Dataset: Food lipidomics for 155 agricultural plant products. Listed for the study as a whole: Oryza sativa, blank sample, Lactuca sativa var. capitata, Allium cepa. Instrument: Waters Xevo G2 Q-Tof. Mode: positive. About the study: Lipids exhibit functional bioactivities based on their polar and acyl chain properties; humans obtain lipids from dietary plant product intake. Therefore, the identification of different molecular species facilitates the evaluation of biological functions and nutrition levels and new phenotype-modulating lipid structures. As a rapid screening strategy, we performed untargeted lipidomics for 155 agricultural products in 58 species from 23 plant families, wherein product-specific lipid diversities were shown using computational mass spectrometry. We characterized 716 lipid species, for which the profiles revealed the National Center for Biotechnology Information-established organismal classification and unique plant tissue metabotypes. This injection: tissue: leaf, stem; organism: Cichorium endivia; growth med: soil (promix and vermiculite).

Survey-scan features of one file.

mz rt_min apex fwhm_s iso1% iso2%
491.097 0.24 3.2e3 5 - -
600.206 0.25 1.5e4 8 34 -
156.042 0.26 1.8e3 3 - -
104.107 0.27 1.6e3 4 - -
291.048 0.29 5.1e3 4 - -
275.075 0.30 1.8e3 5 - -
415.172 0.31 7.9e3 4 23 10
621.136 0.32 7.8e3 7 35 14
399.198 0.33 4.0e3 6 29 -
197.118 0.33 2.2e3 6 - -
202.123 0.33 2.2e3 4 - -
213.148 0.35 2.7e3 5 - -
271.190 0.37 6.0e3 7 21 -
225.149 0.37 1.9e3 6 - -
171.148 0.37 1.8e3 5 - -
301.070 0.38 2.5e3 6 25 -
179.142 0.40 8.5e3 8 13 -
197.153 0.40 4.2e3 12 - -
195.138 0.41 1.9e3 8 - -
161.132 0.42 3.4e3 8 11 -
181.121 0.46 2.5e3 8 - -
199.133 0.51 2.3e3 7 8 -
213.148 0.69 1.7e3 7 20 -
227.164 0.90 4.8e3 7 15 -
181.122 0.90 2.2e3 8 - -
599.407 1.15 3.3e3 10 54 -
316.284 1.26 4.7e3 6 - -
209.080 1.27 2.0e3 6 - -
518.322 1.29 1.9e3 6 - -
149.024 1.30 1.6e4 7 10 1
279.159 1.30 5.8e3 6 14 -
205.085 1.30 3.9e3 6 15 -
209.082 1.30 2.0e3 6 - -
281.164 1.32 1.9e3 6 29 -
694.399 1.35 2.1e3 11 - -
699.355 1.36 1.7e3 3 34 -
409.274 1.50 4.7e3 5 - -
318.298 1.50 4.0e3 6 12 3
335.257 1.50 3.5e3 10 - -
546.364 1.50 1.8e3 11 - -
497.310 1.51 6.7e3 6 28 5
498.310 1.51 1.8e3 7 19 -
353.268 1.58 3.9e4 10 26 -
532.347 1.58 2.3e4 9 29 7
261.222 1.58 6.7e3 9 - -
1051.621 1.58 4.2e3 6 73 29
515.321 1.58 3.6e3 5 - -
752.405 1.58 2.9e3 6 - -
764.400 1.58 2.2e3 3 - -
537.303 1.60 8.9e3 11 34 5
583.413 1.60 5.3e3 10 44 12
520.338 1.60 4.6e3 5 31 -
553.278 1.60 1.7e3 11 41 -
413.218 1.64 1.9e3 4 21 -
764.409 1.67 2.0e3 6 - -
619.433 1.72 1.6e3 1 - -
409.275 1.72 2.5e3 4 32 -
228.233 1.72 1.7e3 3 - -
618.426 1.73 3.4e3 4 - -
583.419 1.76 1.8e3 4 - -
766.422 1.80 9.5e3 5 41 12
415.232 1.80 5.4e3 4 19 -
401.219 1.80 2.6e3 5 - -
504.324 1.80 1.4e4 4 30 -
487.297 1.80 8.5e3 3 30 5
545.353 1.80 2.6e3 5 - -
771.374 1.80 2.2e3 5 60 -
546.366 1.80 2.1e3 4 - -
771.384 1.83 1.8e3 1 - -
228.231 1.83 2.7e3 4 - -
742.462 1.84 1.7e3 1 - -
783.373 1.86 2.4e3 8 - -
778.421 1.86 1.2e4 5 35 -
413.218 1.86 5.9e3 4 24 -
355.282 1.89 2.3e3 4 - -
740.458 1.89 4.2e3 5 45 21
496.338 1.90 4.0e3 6 - -
384.311 1.97 6.6e3 2 20 -
261.221 1.97 2.6e3 7 12 -
393.281 1.97 2.1e3 6 - -
780.437 1.99 3.4e4 5 44 12
999.815 1.99 2.5e4 5 - -
999.565 1.99 1.8e4 5 107 -
415.232 1.99 1.6e4 5 20 4
1000.316 1.99 1.4e4 5 - -
353.269 1.99 8.8e3 7 17 -
785.393 1.99 6.2e3 5 40 13
1332.085 1.99 3.9e3 5 220 -
821.464 1.99 2.3e3 5 - -
370.295 1.99 1.8e3 5 - -
1547.794 1.99 1.7e3 4 - -
999.316 2.02 9.4e3 5 - -
1003.073 2.02 3.2e3 5 107 -
1003.322 2.02 2.8e3 5 - -
619.435 2.04 1.5e4 5 33 6
601.427 2.06 3.0e3 7 - -
686.450 2.06 2.7e3 8 - -
893.492 2.07 1.7e3 2 44 -
888.533 2.07 4.4e3 5 60 24
792.437 2.07 1.8e3 3 - -
259.205 2.08 1.8e3 6 23 -
319.299 2.08 1.6e3 4 - -
336.326 2.08 8.3e3 4 - -
995.815 2.10 2.2e4 4 15 -
995.564 2.10 1.7e4 4 104 -
996.316 2.10 1.2e4 4 5 -
995.313 2.10 8.8e3 4 - -
1326.753 2.10 3.8e3 4 222 -
999.320 2.12 3.6e3 3 - -
999.066 2.13 2.4e3 2 138 -
352.322 2.15 1.0e4 4 25 -
341.267 2.15 6.1e3 5 13 -
566.382 2.16 1.1e5 6 30 7
341.270 2.16 6.1e3 6 14 -
383.316 2.18 9.9e3 5 29 -
794.458 2.18 3.0e3 5 55 -
838.525 2.19 1.7e3 8 39 -
512.336 2.19 1.7e3 6 - -
369.301 2.22 1.3e4 4 20 -
409.290 2.22 2.0e3 4 - -
404.339 2.22 1.8e3 4 - -
293.285 2.22 1.7e3 6 - -
355.284 2.26 7.1e3 6 32 -
282.279 2.26 2.0e3 5 - -
263.237 2.27 9.0e3 4 - -
337.274 2.27 3.8e3 6 35 -
245.228 2.27 2.9e3 5 - -
315.253 2.29 4.5e4 4 21 -
241.179 2.29 4.6e3 4 - -
259.192 2.29 3.2e3 4 - -
301.238 2.29 3.2e3 3 - -
372.312 2.29 2.4e3 5 31 -
814.525 2.30 1.8e3 4 - -
646.455 2.30 1.6e3 6 - -
772.481 2.32 3.3e3 5 49 -
1154.653 2.32 3.0e3 2 194 -
352.318 2.32 2.1e3 3 - -
726.477 2.33 3.9e4 4 44 12
731.434 2.33 1.2e4 4 38 9
529.388 2.33 9.2e3 4 41 -
800.507 2.33 2.9e3 4 - -
709.451 2.33 1.7e3 5 - -
691.440 2.33 1.7e3 4 - -
768.518 2.33 1.7e3 3 - -
646.462 2.34 1.7e3 7 - -
256.264 2.36 8.1e3 4 19 -
618.420 2.36 2.6e3 3 - -
702.469 2.36 2.3e3 9 49 -
660.422 2.39 2.9e3 5 27 -
619.436 2.39 1.9e3 3 - -
826.517 2.40 3.0e3 7 - -
738.472 2.40 1.9e3 3 21 -
784.474 2.42 5.1e3 3 55 8
772.518 2.42 2.6e3 4 51 8
336.326 2.46 1.6e3 6 - -
1149.319 2.48 6.8e3 5 181 -
313.274 2.48 2.7e3 4 - -
748.474 2.50 4.4e3 5 - -
311.294 2.54 4.9e3 5 - -
181.124 2.54 4.3e3 11 11 -
678.471 2.54 2.3e3 5 - -
654.435 2.54 1.8e3 5 - -
600.416 2.56 5.6e4 22 - -
583.413 2.56 4.2e4 8 41 10
565.403 2.56 1.4e4 8 53 17
603.430 2.56 1.4e4 8 18 -
757.458 2.56 1.7e3 5 - -
599.409 2.58 5.6e3 8 - -
636.423 2.58 4.2e3 7 - -
617.417 2.58 1.7e3 15 - -
369.299 2.60 1.9e5 8 25 4
446.347 2.60 3.6e4 7 - -
429.321 2.60 2.7e4 9 26 -
293.284 2.60 1.5e4 8 - -
828.534 2.60 6.9e3 7 - -
824.548 2.60 6.3e3 12 49 17
1077.235 2.60 2.4e3 7 116 -
840.549 2.60 1.6e3 11 50 -
798.485 2.60 1.6e3 9 - -
786.490 2.64 1.7e4 8 46 -
397.333 2.67 2.3e3 8 - -
1072.901 2.69 1.7e3 3 - -
601.423 2.71 2.9e5 7 42 11
986.604 2.71 4.5e3 7 59 20
1071.893 2.71 3.3e3 5 109 -
491.349 2.71 2.8e3 8 - -
970.609 2.71 2.1e3 8 71 -
221.155 2.71 1.8e3 11 - -
822.538 2.72 1.6e3 9 - -
804.537 2.76 4.5e3 6 46 -
842.552 2.76 2.3e3 6 34 -
822.526 2.76 1.6e3 9 - -
762.490 2.79 2.3e4 4 41 -
284.295 2.79 1.7e4 4 20 -
800.505 2.79 5.0e3 5 34 -
228.198 2.84 5.4e3 5 18 -
311.237 2.84 2.7e3 7 23 -
1071.552 2.84 1.7e3 7 182 -
443.338 2.85 1.7e3 5 26 -
384.318 2.85 2.7e3 14 19 -
383.315 2.87 1.1e4 6 25 5
604.429 2.87 2.1e3 11 - -
418.353 2.90 1.9e3 3 - -
825.563 2.92 2.7e3 9 - -
1066.232 2.92 2.1e3 7 245 -
824.549 2.94 1.7e4 6 - -
776.507 2.94 7.4e3 6 52 -
371.314 2.94 4.4e3 6 - -
826.557 2.94 2.5e3 9 - -
310.312 2.94 1.7e3 9 - -
311.295 2.96 4.6e4 6 20 2
773.517 2.96 1.5e4 7 47 14
808.554 2.96 1.3e4 8 48 -
611.466 2.96 1.3e4 7 41 7
806.539 2.96 1.0e4 7 53 -
789.511 2.96 5.8e3 7 44 -
293.284 2.96 5.2e3 8 - -
813.513 2.96 5.1e3 7 44 5
627.461 2.96 3.1e3 8 - -
609.451 2.96 1.7e3 5 21 -
460.366 3.00 4.7e3 13 - -
397.331 3.02 5.5e4 6 25 -
474.378 3.02 1.3e4 6 33 -
457.353 3.02 9.0e3 6 29 -
321.313 3.02 4.0e3 6 - -
850.591 3.05 2.9e3 12 - -
336.325 3.05 1.8e3 6 - -
585.428 3.08 2.4e4 7 37 9
584.420 3.08 1.1e4 10 - -
413.785 3.08 1.6e3 10 - -
311.295 3.10 6.3e3 7 - -
391.284 3.12 5.3e4 5 27 5
149.025 3.12 1.6e4 5 9 -
167.036 3.12 7.3e3 5 - -
279.159 3.12 6.9e3 5 - -
209.081 3.12 2.4e3 6 - -
181.123 3.12 2.0e3 14 - -
568.423 3.14 3.5e3 11 - -
395.366 3.16 9.8e3 7 - -
593.460 3.16 3.0e3 4 - -
371.316 3.16 2.7e3 7 - -
808.552 3.18 1.3e4 11 47 21
736.493 3.18 2.0e3 6 - -
796.550 3.18 2.0e3 6 - -
338.263 3.18 1.8e3 9 - -
755.522 3.18 1.6e3 7 - -
856.521 3.20 2.8e5 5 51 20
842.552 3.20 2.2e3 6 - -
784.546 3.23 2.1e4 6 46 14
409.778 3.23 2.6e3 6 - -
339.271 3.23 2.0e3 6 - -
807.517 3.23 1.8e3 7 - -
827.592 3.23 1.6e3 5 - -
411.346 3.24 5.7e3 13 - -
779.519 3.24 3.3e3 6 63 -
401.781 3.24 1.7e3 6 - -
383.367 3.26 1.1e4 4 - -
580.457 3.26 7.7e3 5 33 -
312.328 3.26 3.5e3 5 - -
926.576 3.26 3.1e3 4 - -
592.456 3.29 2.1e4 5 39 -
395.366 3.29 1.9e4 5 35 -
832.521 3.29 8.9e3 4 53 -
255.212 3.29 3.5e3 3 - -
738.506 3.31 1.4e4 4 44 -
840.543 3.33 2.8e3 10 40 -
425.798 3.33 2.3e3 3 - -
338.342 3.35 1.1e5 6 - -
340.337 3.35 5.8e3 9 - -
321.316 3.35 4.4e3 6 - -
577.447 3.35 3.2e3 8 - -
858.538 3.37 1.2e5 6 - -
860.541 3.37 2.5e4 7 - -
425.362 3.37 1.7e4 8 28 -
502.410 3.37 6.1e3 9 36 -
755.517 3.37 4.1e3 7 64 -
939.547 3.37 3.4e3 6 - -
820.522 3.37 2.9e3 7 - -
488.394 3.37 2.8e3 8 23 -
850.598 3.37 2.8e3 14 - -
485.386 3.37 2.7e3 7 - -
952.587 3.37 2.3e3 9 - -
397.383 3.40 4.8e4 6 - -
595.476 3.40 1.3e4 6 - -
857.518 3.40 3.5e3 7 - -
175.148 3.44 4.4e3 8 - -
419.316 3.44 2.2e3 9 - -
551.423 3.46 3.9e5 8 43 10
568.425 3.46 5.4e4 8 - -
569.431 3.46 4.9e4 8 36 -
953.564 3.46 2.9e4 10 - -
613.422 3.46 1.4e4 9 - -
567.419 3.46 1.3e4 12 - -
533.412 3.46 9.0e3 10 - -
459.361 3.46 6.9e3 10 - -
345.257 3.46 6.3e3 8 - -
741.524 3.46 5.3e3 5 - -
399.346 3.46 3.2e3 14 - -
549.410 3.46 2.6e3 5 - -
834.537 3.49 1.5e5 6 53 20
724.489 3.49 4.3e4 7 - -
765.520 3.49 7.7e3 9 - -
726.493 3.49 4.6e3 7 - -
596.473 3.49 4.0e3 5 - -
550.417 3.49 2.2e3 16 - -
785.564 3.49 1.7e3 18 - -
954.613 3.53 1.0e6 6 55 17
335.256 3.53 2.7e3 12 - -
760.510 3.56 1.4e5 8 47 -
571.470 3.56 8.5e4 8 - -
850.544 3.56 7.0e3 8 - -
833.518 3.56 4.9e3 10 - -
445.365 3.56 2.6e3 11 - -
851.380 3.56 1.8e3 9 - -
778.536 3.60 4.5e5 9 48 14
762.525 3.63 1.1e5 11 41 11
573.485 3.63 7.8e4 13 38 -
745.498 3.63 5.7e4 13 42 -
737.495 3.63 1.5e4 13 - -
1523.034 3.63 1.2e4 7 75 -
790.546 3.63 1.0e4 17 - -
1490.002 3.63 9.4e3 9 82 -
1487.012 3.63 8.5e3 9 111 46
1507.024 3.63 5.5e3 11 84 -
726.503 3.67 9.4e4 7 45 18
568.425 3.67 2.1e4 9 - -
597.485 3.67 1.9e4 11 - -
709.478 3.67 1.8e4 11 38 -
570.426 3.67 3.0e3 13 - -
956.627 3.71 1.9e5 9 59 -
551.422 3.71 7.9e4 9 44 -
852.556 3.71 6.2e4 13 - -
575.500 3.71 4.9e4 19 38 -
836.539 3.71 4.6e4 9 73 -
700.489 3.71 3.9e4 11 42 -
754.535 3.71 1.9e4 9 34 12
741.523 3.71 4.5e3 13 - -
803.550 3.71 2.3e3 13 49 -
1475.018 3.74 4.9e3 13 - -
1501.041 3.74 2.3e3 13 - -
908.644 3.74 1.6e3 13 - -
792.558 3.78 2.5e6 9 49 14
613.480 3.78 3.1e5 6 - -
1568.092 3.78 2.2e5 9 - -
775.533 3.78 3.0e4 11 54 16
335.257 3.78 2.7e4 9 24 -
595.470 3.78 1.8e4 11 - -
1571.106 3.78 1.5e4 6 - -
757.522 3.78 1.3e4 9 49 -
333.242 3.78 5.0e3 9 - -
780.550 3.81 4.1e5 11 49 -
738.507 3.81 9.0e4 11 46 -
764.540 3.81 5.3e4 6 44 -
747.513 3.81 3.0e4 9 46 11
1465.025 3.81 1.9e4 11 91 -
1477.033 3.81 1.6e4 6 - -
1540.076 3.81 1.5e4 6 - -
1515.042 3.81 9.3e3 11 - -
742.536 3.81 8.5e3 13 64 24
862.563 3.81 8.5e3 6 - -
1486.018 3.81 6.1e3 6 - -
1528.057 3.81 5.5e3 9 46 -
1460.011 3.81 2.3e3 9 80 -
932.627 3.85 4.7e5 7 53 17
728.519 3.85 5.7e4 9 43 -
702.504 3.85 4.4e4 9 47 9
1491.040 3.85 2.0e4 11 89 41
730.533 3.85 1.9e4 9 31 -
599.500 3.85 1.2e4 13 44 -
711.493 3.85 1.0e4 11 - -
685.479 3.85 9.5e3 11 36 -
754.541 3.85 7.3e3 11 - -
1502.040 3.85 1.9e3 9 - -
717.567 3.88 5.3e4 7 27 -
549.485 3.88 2.0e4 7 - -
554.513 3.88 1.9e4 7 - -
429.371 3.88 1.6e4 9 - -
806.559 3.88 2.5e3 19 - -
958.644 3.93 5.7e4 11 59 -
1441.023 3.93 1.0e4 9 - -
806.572 3.93 2.6e3 17 - -
756.550 3.96 8.6e5 9 46 12
1538.112 3.96 1.4e4 6 104 -
723.513 3.96 9.3e3 9 - -
1493.062 3.96 4.3e3 10 - -
1505.067 3.96 3.6e3 11 - -
1480.062 3.96 3.4e3 13 - -
814.606 3.96 2.9e3 8 - -
1562.101 3.96 1.8e3 11 - -
782.565 4.00 7.9e5 10 47 14
794.574 4.00 3.9e5 8 50 15
714.503 4.00 1.3e5 8 45 -
1443.041 4.00 2.7e4 6 86 38
616.500 4.00 2.5e4 15 21 -
744.550 4.00 1.7e4 8 47 -
1496.066 4.00 1.4e4 10 86 42
1482.061 4.00 9.0e3 13 - -
1400.995 4.00 8.4e3 6 - -
1454.024 4.00 8.2e3 10 86 21
1564.129 4.00 7.1e3 6 - -
